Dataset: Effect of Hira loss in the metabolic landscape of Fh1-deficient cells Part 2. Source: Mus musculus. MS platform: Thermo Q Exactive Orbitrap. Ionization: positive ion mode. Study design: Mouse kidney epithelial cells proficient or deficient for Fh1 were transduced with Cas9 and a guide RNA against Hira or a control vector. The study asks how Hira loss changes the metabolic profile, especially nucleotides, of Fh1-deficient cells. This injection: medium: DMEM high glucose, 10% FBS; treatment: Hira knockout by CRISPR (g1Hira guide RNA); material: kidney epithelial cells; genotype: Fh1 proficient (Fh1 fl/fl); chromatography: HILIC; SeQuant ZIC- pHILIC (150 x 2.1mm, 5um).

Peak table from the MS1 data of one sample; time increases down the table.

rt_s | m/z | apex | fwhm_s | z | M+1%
596 | 138.066 | 2.0e5 | 18 | - | -
596 | 213.122 | 2.0e5 | 6 | - | -
596 | 82.052 | 1.9e5 | 11 | - | -
596 | 156.096 | 9.7e4 | 9 | - | -
598 | 492.183 | 2.9e5 | 9 | - | -
598 | 212.065 | 2.8e5 | 25 | - | -
598 | 132.102 | 2.7e5 | 8 | - | -
598 | 97.040 | 2.2e5 | 29 | - | -
598 | 394.189 | 1.7e5 | 10 | - | -
598 | 311.146 | 1.6e5 | 4 | - | -
598 | 570.178 | 1.3e5 | 15 | - | -
598 | 215.103 | 1.1e5 | 18 | - | -
599 | 212.104 | 5.4e5 | 20 | - | -
599 | 501.222 | 4.9e5 | 11 | 1 | 30
599 | 174.992 | 2.5e5 | 24 | - | -
599 | 523.204 | 2.5e5 | 11 | - | -
599 | 351.113 | 2.5e5 | 15 | - | -
599 | 375.198 | 1.8e5 | 13 | - | -
599 | 210.197 | 1.5e5 | 11 | - | -
599 | 431.198 | 1.5e5 | 25 | - | -
600 | 312.116 | 9.4e5 | 10 | 1 | 15
600 | 98.984 | 7.0e5 | 5 | - | -
600 | 400.244 | 5.6e5 | 28 | 1 | 26
600 | 228.123 | 2.5e5 | 18 | - | -
600 | 158.154 | 2.5e5 | 20 | - | -
600 | 344.035 | 2.4e5 | 24 | - | -
600 | 73.065 | 1.7e5 | 26 | - | -
600 | 200.172 | 1.6e5 | 24 | - | -
600 | 334.098 | 1.3e5 | 5 | - | -
600 | 86.096 | 1.3e5 | 16 | - | -
600 | 305.159 | 1.2e5 | 13 | - | -
601 | 212.084 | 8.6e5 | 39 | - | -
601 | 321.115 | 6.8e5 | 11 | - | -
601 | 92.016 | 4.1e5 | 10 | - | -
601 | 346.031 | 2.4e5 | 19 | - | -
601 | 157.097 | 2.3e5 | 16 | - | -
601 | 401.195 | 2.0e5 | 15 | - | -
601 | 191.111 | 1.9e5 | 15 | - | -
601 | 212.123 | 1.7e5 | 11 | - | -
601 | 193.133 | 1.4e5 | 16 | - | -
